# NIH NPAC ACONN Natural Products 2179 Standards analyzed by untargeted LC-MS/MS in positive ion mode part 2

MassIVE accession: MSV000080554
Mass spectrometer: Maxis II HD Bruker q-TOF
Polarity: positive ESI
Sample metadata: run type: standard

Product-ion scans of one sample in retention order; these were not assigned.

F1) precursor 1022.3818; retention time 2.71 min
{"peaks": {"203.092": 15, "219.112": 12, "274.079": 13, "284.103": 9, "316.132": 41, "317.132": 11, "334.138": 25, "335.141": 16, "354.143": 9, "355.111": 9, "356.056": 9, "356.124": 100, "357.123": 17, "374.135": 36, "390.092": 10, "522.692": 13, "523.156": 10, "671.190": 10}}

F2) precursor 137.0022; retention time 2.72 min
{"peaks": {"76.999": 16, "77.988": 24, "86.003": 43, "86.992": 86, "87.929": 9, "87.982": 7, "87.997": 9, "95.008": 94, "95.068": 6, "95.998": 100, "102.952": 6, "104.015": 63, "105.012": 11, "107.000": 8, "109.010": 8, "116.007": 29, "119.997": 5, "125.009": 14}}

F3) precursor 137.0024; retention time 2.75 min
{"peaks": {"73.981": 5, "74.011": 6, "77.039": 3, "77.986": 19, "86.004": 26, "86.992": 73, "87.940": 9, "87.998": 10, "90.999": 5, "91.052": 3, "95.008": 100, "95.997": 54, "97.006": 5, "102.954": 8, "104.014": 42, "108.012": 5, "116.005": 18, "118.950": 5}}

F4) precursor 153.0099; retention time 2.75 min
{"peaks": {"78.997": 20, "88.993": 18, "92.009": 14, "96.972": 12, "97.007": 100, "101.013": 14, "104.970": 10, "106.975": 15, "108.991": 13, "109.009": 26, "110.019": 51, "118.017": 10, "122.969": 26, "123.003": 14, "124.985": 11, "140.979": 59, "141.015": 17, "150.947": 12}}

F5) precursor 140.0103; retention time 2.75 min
{"peaks": {"78.996": 54, "80.992": 8, "88.993": 9, "97.006": 100, "99.004": 30, "105.969": 13, "108.009": 17, "108.994": 12, "109.972": 7, "118.985": 10, "122.985": 11, "124.976": 13, "125.002": 12}}

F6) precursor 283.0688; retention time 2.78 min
{"peaks": {"79.021": 100, "135.081": 27, "143.085": 31, "145.026": 27, "152.990": 55, "154.014": 25, "170.999": 26, "171.041": 26, "171.082": 25, "175.052": 35, "184.053": 35, "197.094": 34, "205.053": 57, "212.033": 43, "214.065": 28, "215.022": 32, "230.045": 37, "243.056": 34}}

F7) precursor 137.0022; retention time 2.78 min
{"peaks": {"74.012": 9, "74.989": 5, "77.987": 30, "79.011": 5, "86.004": 22, "86.993": 47, "87.928": 6, "87.994": 10, "95.009": 100, "95.999": 78, "96.997": 8, "100.010": 6, "100.938": 5, "104.014": 50, "107.987": 6, "108.019": 8, "116.007": 27, "125.010": 15}}

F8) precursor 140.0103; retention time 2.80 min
{"peaks": {"78.996": 34, "80.992": 41, "88.985": 16, "97.007": 77, "99.005": 70, "101.994": 22, "110.008": 18, "117.017": 27, "119.016": 18, "123.964": 17, "124.965": 100, "124.991": 13, "125.976": 30, "126.979": 11, "127.991": 12, "131.998": 20}}

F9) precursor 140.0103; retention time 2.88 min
{"peaks": {"78.999": 34, "80.026": 30, "88.998": 29, "89.995": 23, "92.988": 29, "97.007": 87, "99.002": 100, "110.009": 28, "110.983": 14, "122.020": 21, "122.975": 33, "123.957": 19, "124.965": 40, "125.004": 20, "125.968": 29, "127.003": 12, "127.987": 12, "140.007": 13}}

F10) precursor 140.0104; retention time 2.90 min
{"peaks": {"78.973": 20, "78.996": 16, "88.988": 22, "93.017": 38, "97.009": 100, "97.990": 32, "99.004": 53, "104.958": 47, "106.953": 37, "110.007": 56, "115.017": 26, "122.948": 25, "124.964": 45, "125.972": 21}}

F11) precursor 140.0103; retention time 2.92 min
{"peaks": {"80.997": 19, "89.990": 21, "97.008": 100, "99.003": 65, "101.995": 63, "104.037": 14, "106.952": 11, "110.010": 49, "110.996": 11, "112.005": 19, "116.971": 12, "122.970": 35, "124.965": 35, "124.996": 14, "125.974": 9, "129.967": 14, "131.992": 14}}

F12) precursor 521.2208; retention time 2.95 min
{"peaks": {"79.019": 81, "159.117": 15, "173.097": 19, "185.095": 25, "211.113": 13, "223.113": 19, "225.130": 15, "269.118": 16, "295.060": 21, "295.164": 15, "365.179": 17, "379.193": 15, "383.150": 30, "383.183": 15, "407.182": 26, "425.200": 100, "426.196": 14, "443.212": 20}}

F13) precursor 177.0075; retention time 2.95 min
{"peaks": {"76.997": 8, "86.002": 24, "87.000": 17, "87.995": 5, "95.009": 100, "96.006": 33, "97.004": 5, "104.014": 44, "105.012": 17, "107.002": 4, "109.988": 4, "110.988": 3, "116.006": 19, "117.004": 17, "118.001": 9, "125.012": 7, "126.007": 11, "147.005": 6}}

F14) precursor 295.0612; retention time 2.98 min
{"peaks": {"131.039": 3, "155.088": 6, "156.977": 2, "164.057": 3, "165.071": 22, "181.064": 6, "183.080": 4, "193.064": 5, "194.073": 3, "210.074": 2, "211.076": 5, "221.060": 5, "223.082": 2, "238.063": 3, "239.069": 11, "250.058": 3, "267.066": 14, "295.060": 100}}

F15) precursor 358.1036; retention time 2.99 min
{"peaks": {"79.019": 83, "91.053": 17, "134.978": 100, "152.989": 98, "171.000": 35, "171.117": 17, "173.092": 17, "185.132": 17, "195.087": 21, "226.056": 17, "227.061": 18, "239.079": 19, "243.018": 17, "251.093": 18, "258.091": 23, "287.039": 17, "289.093": 57, "305.112": 21}}

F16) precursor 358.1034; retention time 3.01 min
{"peaks": {"79.021": 56, "129.069": 24, "134.978": 76, "142.079": 30, "152.990": 100, "157.022": 24, "159.116": 24, "161.100": 21, "170.999": 37, "206.098": 20, "211.021": 19, "219.082": 31, "227.069": 27, "251.092": 20, "259.088": 20, "266.086": 19, "267.098": 19, "289.095": 47}}

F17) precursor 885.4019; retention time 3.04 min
{"peaks": {"184.086": 16, "263.167": 20, "283.046": 20, "319.043": 21, "343.164": 18, "363.197": 26, "397.199": 24, "441.237": 23, "443.213": 100, "444.212": 24, "445.221": 17, "466.225": 17, "485.137": 18, "515.225": 19, "553.145": 18, "741.462": 16, "770.331": 16, "838.877": 16}}

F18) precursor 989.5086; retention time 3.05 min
{"peaks": {"149.133": 4, "189.164": 3, "421.348": 5, "439.359": 100, "440.362": 27, "441.366": 4, "457.370": 15, "458.377": 3, "633.404": 24, "634.407": 7}}

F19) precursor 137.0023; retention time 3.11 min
{"peaks": {"70.997": 6, "72.990": 6, "77.988": 12, "86.003": 49, "86.994": 98, "87.997": 5, "91.976": 7, "95.009": 100, "95.999": 81, "97.004": 10, "97.989": 7, "102.953": 6, "103.999": 10, "104.017": 31, "105.014": 13, "108.010": 6, "109.988": 5, "116.006": 45}}

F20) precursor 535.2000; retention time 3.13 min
{"peaks": {"79.020": 23, "121.067": 6, "157.101": 24, "158.104": 5, "159.116": 6, "161.093": 7, "173.097": 6, "175.113": 11, "195.065": 5, "201.090": 26, "203.107": 19, "379.149": 5, "397.162": 13, "411.190": 8, "421.176": 5, "439.178": 23, "457.187": 100, "458.192": 20}}

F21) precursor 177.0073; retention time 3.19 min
{"peaks": {"76.998": 6, "77.994": 6, "86.003": 27, "86.994": 13, "87.997": 10, "91.054": 5, "95.009": 100, "96.007": 31, "97.005": 8, "104.015": 45, "105.013": 15, "107.001": 6, "116.007": 23, "117.003": 14, "118.002": 9, "125.012": 10, "126.010": 6, "147.006": 11}}

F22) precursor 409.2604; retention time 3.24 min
{"peaks": {"95.085": 16, "105.071": 38, "107.084": 20, "119.085": 23, "131.086": 38, "133.101": 16, "145.101": 45, "147.117": 30, "159.117": 27, "161.134": 19, "171.116": 21, "185.134": 27, "187.148": 77, "189.164": 84, "199.149": 16, "211.149": 19, "213.164": 61, "273.186": 100}}

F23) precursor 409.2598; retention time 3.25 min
{"peaks": {"79.053": 32, "93.069": 20, "105.070": 38, "107.083": 38, "119.087": 25, "121.102": 36, "131.087": 39, "135.116": 22, "145.101": 100, "147.119": 51, "159.118": 25, "161.132": 31, "187.148": 88, "189.165": 70, "199.113": 26, "213.166": 46, "255.177": 30, "273.187": 95}}

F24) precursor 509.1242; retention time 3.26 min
{"peaks": {"120.080": 6, "136.074": 13, "199.142": 4, "247.146": 3, "263.142": 3, "267.062": 4, "283.146": 5, "311.141": 5, "385.073": 4, "435.089": 11, "449.103": 5, "463.082": 47, "464.089": 17, "465.093": 5, "478.106": 100, "479.111": 37, "481.126": 9, "509.126": 76}}

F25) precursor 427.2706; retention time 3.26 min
{"peaks": {"95.086": 12, "105.071": 11, "123.042": 12, "131.088": 18, "135.119": 9, "141.054": 11, "145.100": 24, "159.117": 17, "161.135": 13, "163.147": 13, "171.119": 20, "173.133": 17, "185.131": 13, "189.164": 23, "213.163": 18, "255.175": 10, "273.185": 100, "291.191": 22}}

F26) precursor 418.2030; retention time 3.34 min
{"peaks": {"135.045": 49, "148.040": 26, "160.040": 17, "200.076": 12, "212.066": 20, "226.088": 11, "240.097": 19, "241.115": 11, "254.084": 13, "268.101": 26, "282.114": 30, "296.091": 100, "306.116": 24, "310.109": 30, "334.141": 16, "362.142": 40, "390.212": 17, "418.202": 35}}

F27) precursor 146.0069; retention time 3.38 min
{"peaks": {"72.937": 56, "75.017": 27, "86.993": 60, "87.930": 27, "88.912": 29, "90.946": 82, "91.946": 26, "95.005": 100, "96.001": 100, "100.941": 51, "106.981": 29, "108.959": 66, "109.987": 26, "116.910": 44, "123.992": 35, "125.943": 41, "134.923": 51, "136.915": 29}}

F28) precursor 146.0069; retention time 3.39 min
{"peaks": {"69.987": 16, "70.956": 13, "77.987": 25, "86.005": 29, "86.992": 86, "87.994": 17, "90.947": 23, "95.010": 100, "95.994": 31, "97.000": 18, "99.965": 11, "104.016": 40, "106.980": 12, "118.915": 12, "119.916": 14, "124.988": 12, "125.013": 13, "134.921": 23}}

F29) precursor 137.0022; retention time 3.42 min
{"peaks": {"70.972": 5, "74.973": 4, "76.998": 11, "77.989": 31, "79.018": 5, "86.003": 25, "86.993": 81, "87.951": 4, "92.947": 5, "95.009": 100, "96.000": 74, "97.008": 6, "102.951": 7, "103.999": 5, "104.015": 31, "108.994": 4, "116.006": 27, "121.075": 5}}

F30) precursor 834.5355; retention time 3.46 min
{"peaks": {"133.101": 8, "145.100": 11, "147.117": 13, "159.116": 10, "161.132": 13, "187.148": 39, "189.164": 90, "190.167": 14, "211.148": 8, "213.165": 27, "231.173": 19, "255.174": 18, "273.186": 89, "274.188": 19, "291.195": 50, "292.202": 10, "409.260": 100, "410.264": 20}}

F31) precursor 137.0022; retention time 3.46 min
{"peaks": {"71.010": 10, "77.985": 36, "78.010": 6, "85.980": 8, "86.002": 61, "86.993": 83, "90.948": 7, "95.008": 99, "95.997": 79, "97.002": 22, "100.992": 8, "104.014": 100, "105.939": 10, "106.006": 11, "116.005": 52, "120.935": 7, "125.010": 20, "125.029": 8}}

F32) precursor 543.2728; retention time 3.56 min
{"peaks": {"117.071": 4, "283.131": 100, "284.135": 11, "301.143": 43, "412.704": 3, "465.191": 4}}

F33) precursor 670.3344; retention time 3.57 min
{"peaks": {"168.064": 33, "173.095": 21, "183.117": 19, "211.113": 28, "238.093": 21, "280.123": 52, "289.129": 62, "298.134": 42, "303.091": 18, "307.138": 50, "335.119": 28, "410.196": 68, "410.697": 46, "419.199": 100, "419.700": 42, "428.205": 39, "428.708": 19, "540.266": 22}}

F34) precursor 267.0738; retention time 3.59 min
{"peaks": {"91.054": 49, "95.010": 97, "104.013": 87, "116.005": 89, "116.034": 43, "125.011": 45, "134.981": 100, "143.088": 30, "146.008": 51, "152.055": 33, "152.993": 80, "159.058": 37, "167.007": 32, "168.065": 28, "171.001": 28, "173.097": 73, "198.063": 63, "207.070": 48}}

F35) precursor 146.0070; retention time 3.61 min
{"peaks": {"86.002": 84, "86.991": 80, "90.947": 42, "92.948": 18, "95.009": 100, "95.998": 62, "102.938": 17, "104.014": 69, "106.978": 17, "107.988": 19, "108.960": 16, "118.001": 24, "120.921": 12, "124.990": 26, "134.925": 55}}

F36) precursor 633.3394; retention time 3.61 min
{"peaks": {"123.082": 8, "145.103": 7, "171.082": 5, "173.092": 5, "175.110": 6, "181.100": 6, "199.111": 4, "201.130": 5, "203.113": 5, "212.115": 6, "283.135": 12, "313.120": 5, "313.179": 100, "314.184": 27, "343.152": 53, "344.155": 11, "361.162": 5, "517.230": 5}}

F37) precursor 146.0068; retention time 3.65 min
{"peaks": {"77.990": 15, "86.002": 35, "86.955": 15, "86.992": 70, "89.963": 11, "90.948": 25, "95.010": 100, "95.999": 43, "104.012": 45, "108.957": 32, "109.971": 19, "116.005": 19, "118.903": 9, "120.923": 8, "124.936": 10, "124.994": 17, "126.013": 9, "134.918": 33}}

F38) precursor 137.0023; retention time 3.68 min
{"peaks": {"76.998": 8, "77.988": 12, "79.986": 6, "86.002": 10, "86.992": 80, "87.928": 4, "95.009": 100, "95.998": 77, "96.041": 8, "102.953": 15, "104.014": 43, "116.006": 7, "125.011": 19}}

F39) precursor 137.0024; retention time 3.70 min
{"peaks": {"70.982": 4, "74.901": 3, "76.996": 6, "77.054": 3, "77.988": 17, "85.948": 4, "86.962": 3, "86.993": 91, "87.046": 4, "88.001": 7, "88.992": 4, "95.008": 100, "95.038": 4, "95.999": 72, "97.004": 11, "99.004": 6, "104.015": 40, "105.013": 7}}

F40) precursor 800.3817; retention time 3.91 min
{"peaks": {"119.088": 14, "123.119": 15, "133.102": 14, "149.097": 16, "253.195": 17, "281.189": 45, "299.201": 100, "300.205": 14, "341.213": 18, "359.225": 27, "397.165": 16, "401.229": 11, "415.182": 24, "457.193": 17, "499.202": 31, "517.216": 20, "559.227": 28, "619.246": 53}}

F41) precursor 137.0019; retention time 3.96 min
{"peaks": {"77.002": 16, "77.988": 22, "86.002": 47, "86.992": 78, "87.058": 15, "87.999": 10, "95.009": 100, "95.998": 96, "97.007": 17, "97.999": 13, "104.017": 49, "107.990": 9, "108.011": 12, "120.963": 8, "122.068": 10, "129.169": 5}}

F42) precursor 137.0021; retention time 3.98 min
{"peaks": {"77.987": 26, "78.015": 8, "79.020": 9, "80.995": 14, "85.988": 11, "86.005": 22, "86.991": 43, "87.930": 13, "95.008": 100, "95.998": 99, "97.002": 13, "99.013": 17, "104.015": 74, "106.999": 19, "109.986": 10, "116.006": 8, "116.997": 9, "125.011": 12}}

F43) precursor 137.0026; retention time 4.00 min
{"peaks": {"76.996": 10, "77.981": 10, "86.003": 15, "86.992": 54, "87.929": 3, "87.990": 6, "95.008": 100, "95.998": 74, "97.003": 12, "100.934": 5, "104.014": 60, "107.002": 5, "107.989": 6, "118.942": 7}}

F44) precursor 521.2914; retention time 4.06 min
{"peaks": {"117.072": 26, "121.063": 38, "135.082": 30, "142.081": 41, "157.103": 35, "172.087": 35, "173.097": 95, "175.112": 71, "181.105": 33, "183.114": 27, "185.095": 35, "187.077": 42, "201.128": 75, "211.112": 53, "229.125": 63, "259.133": 29, "261.150": 100, "521.295": 95}}

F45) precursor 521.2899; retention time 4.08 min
{"peaks": {"121.066": 27, "157.102": 53, "173.095": 96, "175.113": 36, "181.102": 25, "183.117": 53, "187.083": 31, "197.101": 27, "199.110": 51, "201.127": 67, "211.118": 26, "227.145": 28, "229.120": 51, "261.150": 56, "419.184": 28, "439.229": 33, "471.239": 26, "521.292": 100}}

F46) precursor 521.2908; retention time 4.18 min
{"peaks": {"117.070": 18, "121.065": 34, "145.102": 18, "155.085": 15, "157.101": 33, "159.080": 22, "173.097": 42, "175.111": 15, "183.118": 25, "187.075": 20, "193.102": 14, "201.128": 40, "211.112": 20, "229.123": 57, "261.149": 83, "489.269": 18, "503.287": 16, "521.296": 100}}

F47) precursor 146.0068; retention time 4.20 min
{"peaks": {"70.958": 69, "71.928": 47, "77.987": 100, "86.992": 98, "87.995": 52, "95.011": 64, "95.997": 83, "97.003": 84, "116.906": 32, "117.005": 34, "117.912": 48, "117.995": 52, "125.010": 100, "125.957": 44, "128.948": 41, "131.081": 20, "134.922": 73, "137.910": 22}}

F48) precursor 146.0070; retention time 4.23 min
{"peaks": {"78.994": 23, "79.021": 16, "84.991": 19, "87.907": 10, "87.999": 7, "90.945": 10, "95.009": 100, "96.000": 39, "104.014": 33, "108.955": 7, "116.006": 32, "118.903": 10, "118.928": 22, "129.049": 7, "134.923": 11, "137.926": 22}}

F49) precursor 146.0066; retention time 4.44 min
{"peaks": {"87.499": 61, "90.946": 6, "95.009": 17, "96.505": 100, "117.498": 13, "135.192": 8}}

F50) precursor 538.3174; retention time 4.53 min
{"peaks": {"131.085": 26, "145.103": 30, "155.087": 61, "157.104": 69, "159.079": 30, "173.098": 33, "183.118": 29, "187.078": 34, "187.112": 30, "193.101": 30, "196.089": 33, "201.129": 36, "211.112": 39, "229.124": 42, "261.151": 31, "471.255": 63, "503.276": 81, "521.299": 100}}

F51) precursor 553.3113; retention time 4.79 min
{"peaks": {"79.019": 4, "147.119": 6, "175.016": 5, "223.067": 6, "225.044": 11, "251.047": 100, "252.055": 7, "299.059": 11, "307.109": 69, "308.113": 7, "355.072": 5, "363.173": 98, "364.176": 22, "419.236": 73, "420.238": 16, "475.296": 33, "476.306": 7}}

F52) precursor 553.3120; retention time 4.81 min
{"peaks": {"79.021": 12, "91.055": 5, "153.071": 4, "225.041": 8, "251.046": 93, "252.053": 16, "285.014": 4, "307.108": 49, "308.112": 8, "325.124": 4, "355.070": 5, "363.174": 100, "364.176": 14, "365.179": 4, "419.236": 56, "420.244": 14, "475.298": 24, "476.300": 7}}

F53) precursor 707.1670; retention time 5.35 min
{"peaks": {"149.054": 1, "158.971": 1, "225.042": 1, "226.047": 1, "227.041": 1, "287.001": 1, "300.060": 1, "301.059": 1, "302.063": 1, "306.019": 1, "351.816": 1, "357.081": 1, "358.073": 1, "359.072": 1, "371.165": 1, "382.110": 1, "707.172": 100}}

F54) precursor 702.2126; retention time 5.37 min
{"peaks": {"73.046": 43, "91.057": 38, "167.056": 22, "223.063": 40, "225.043": 83, "281.049": 16, "285.009": 64, "286.012": 14, "297.082": 21, "299.062": 100, "300.065": 20, "355.068": 76, "356.073": 18, "359.029": 49, "371.103": 43, "429.089": 38, "430.094": 12, "445.119": 15}}

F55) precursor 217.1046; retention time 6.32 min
{"peaks": {"80.941": 10, "82.943": 8, "82.975": 19, "156.927": 5, "172.091": 9, "186.055": 13, "193.920": 13, "217.103": 100}}

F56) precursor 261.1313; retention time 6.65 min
{"peaks": {"94.953": 5, "105.073": 6, "106.041": 5, "107.967": 4, "120.944": 6, "133.064": 4, "139.966": 5, "146.071": 4, "152.990": 5, "154.949": 7, "156.963": 4, "170.992": 13, "180.989": 10, "194.010": 16, "220.873": 3, "244.074": 4, "251.912": 3, "261.132": 100}}

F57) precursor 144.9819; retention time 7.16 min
{"peaks": {"80.939": 17, "108.943": 7, "121.968": 100, "123.967": 12, "131.962": 7, "132.964": 5}}

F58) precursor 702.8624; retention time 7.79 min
{"peaks": {"90.976": 57, "158.965": 53, "226.952": 100, "227.957": 5, "294.939": 12, "362.926": 28, "430.916": 39}}

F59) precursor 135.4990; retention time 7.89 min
{"peaks": {"70.982": 14, "72.937": 78, "77.985": 29, "86.993": 70, "87.928": 15, "90.946": 65, "92.947": 12, "95.009": 49, "96.000": 100, "100.944": 55, "104.071": 15, "106.922": 10, "107.012": 14, "108.959": 43, "116.907": 21, "120.945": 11, "124.974": 15, "126.964": 10}}

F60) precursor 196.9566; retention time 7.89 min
{"peaks": {"71.926": 19, "86.942": 27, "90.949": 15, "104.939": 18, "108.951": 16, "119.934": 26, "131.004": 17, "134.956": 100, "135.906": 19, "137.922": 15, "138.953": 18, "144.949": 14, "148.005": 21, "150.949": 16, "152.968": 66, "153.001": 14, "155.948": 21, "168.964": 19}}

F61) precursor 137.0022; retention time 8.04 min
{"peaks": {"73.979": 3, "76.998": 8, "77.986": 20, "78.015": 3, "86.002": 21, "86.965": 4, "86.992": 81, "87.993": 9, "95.009": 100, "95.998": 71, "97.007": 9, "102.954": 4, "104.015": 62, "116.005": 11, "125.012": 7}}

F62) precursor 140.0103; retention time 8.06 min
{"peaks": {"78.997": 68, "80.992": 48, "88.992": 27, "95.992": 13, "96.972": 17, "97.008": 100, "97.995": 11, "99.003": 78, "101.994": 19, "110.006": 21, "110.991": 13, "117.014": 34, "119.016": 22, "122.955": 14, "124.966": 30, "125.972": 32, "127.952": 15, "131.995": 16}}

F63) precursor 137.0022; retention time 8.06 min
{"peaks": {"71.010": 5, "77.987": 20, "78.986": 3, "85.091": 4, "85.958": 4, "86.003": 33, "86.993": 81, "87.921": 4, "87.998": 4, "95.009": 100, "95.999": 91, "97.003": 13, "99.003": 7, "102.952": 5, "104.014": 67, "108.955": 4, "116.005": 10, "120.963": 6}}

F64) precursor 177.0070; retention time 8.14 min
{"peaks": {"77.986": 6, "86.003": 31, "86.995": 15, "87.998": 5, "95.009": 100, "96.007": 38, "97.002": 10, "104.015": 56, "105.013": 11, "107.000": 8, "107.991": 6, "108.995": 12, "116.006": 37, "117.004": 17, "118.000": 7, "125.012": 5, "126.010": 6, "147.005": 5}}

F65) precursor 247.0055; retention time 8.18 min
{"peaks": {"90.904": 10, "97.009": 5, "108.914": 6, "125.002": 24, "125.973": 9, "127.988": 6, "140.997": 25, "143.012": 41, "143.982": 39, "153.895": 17, "159.008": 100, "168.916": 25, "168.993": 21, "171.903": 24, "185.973": 4, "186.929": 55, "187.003": 70, "189.916": 14}}

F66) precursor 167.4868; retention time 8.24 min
{"peaks": {"72.937": 19, "79.022": 30, "88.968": 25, "90.948": 42, "100.001": 66, "100.990": 27, "101.998": 58, "104.021": 17, "108.016": 30, "109.007": 75, "116.909": 21, "119.931": 19, "124.982": 16, "134.919": 56, "134.956": 100, "138.018": 25, "150.950": 30, "152.965": 71}}

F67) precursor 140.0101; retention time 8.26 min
{"peaks": {"77.990": 11, "78.996": 70, "80.991": 20, "95.009": 11, "97.007": 77, "99.004": 100, "104.013": 10, "106.953": 9, "108.967": 8, "109.012": 10, "110.009": 29, "122.970": 13, "124.966": 29, "124.999": 14, "125.972": 22, "127.948": 9, "127.995": 8, "132.987": 10}}

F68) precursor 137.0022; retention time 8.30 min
{"peaks": {"74.014": 8, "76.996": 8, "77.988": 37, "78.994": 5, "86.004": 34, "86.993": 100, "87.020": 5, "87.999": 5, "94.865": 5, "95.009": 68, "95.960": 6, "96.000": 71, "104.014": 41, "107.022": 5, "116.003": 13, "118.002": 6, "118.993": 8, "125.010": 17}}

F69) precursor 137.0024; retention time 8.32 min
{"peaks": {"77.989": 16, "83.914": 5, "86.005": 31, "86.055": 5, "86.992": 78, "87.990": 6, "88.926": 6, "89.981": 4, "95.009": 73, "95.998": 100, "97.005": 6, "102.956": 5, "104.014": 69, "108.010": 5, "116.005": 28, "117.008": 5, "120.000": 5, "125.009": 9}}

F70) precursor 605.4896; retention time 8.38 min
{"peaks": {"95.013": 5, "137.927": 10, "150.952": 6, "152.948": 41, "153.948": 9, "155.934": 30, "168.961": 11, "170.958": 100, "188.967": 20, "247.936": 13, "250.910": 5, "436.951": 4, "536.479": 10, "545.489": 65, "545.987": 9, "566.485": 8, "575.491": 17, "576.009": 8}}

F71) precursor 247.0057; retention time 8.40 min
{"peaks": {"90.903": 15, "125.003": 30, "125.971": 21, "126.922": 11, "127.988": 8, "140.995": 24, "143.011": 45, "143.983": 43, "145.007": 9, "153.892": 23, "159.008": 100, "168.917": 25, "168.992": 67, "171.905": 42, "186.927": 45, "186.968": 8, "187.001": 92, "189.911": 11}}

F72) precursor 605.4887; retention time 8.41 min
{"peaks": {"150.952": 8, "152.948": 24, "155.934": 22, "168.963": 7, "170.958": 100, "173.945": 11, "188.967": 14, "246.921": 7, "247.928": 6, "250.923": 5, "321.930": 8, "341.933": 5, "536.477": 6, "545.487": 86, "545.986": 27, "546.488": 9, "565.962": 11, "575.485": 12}}
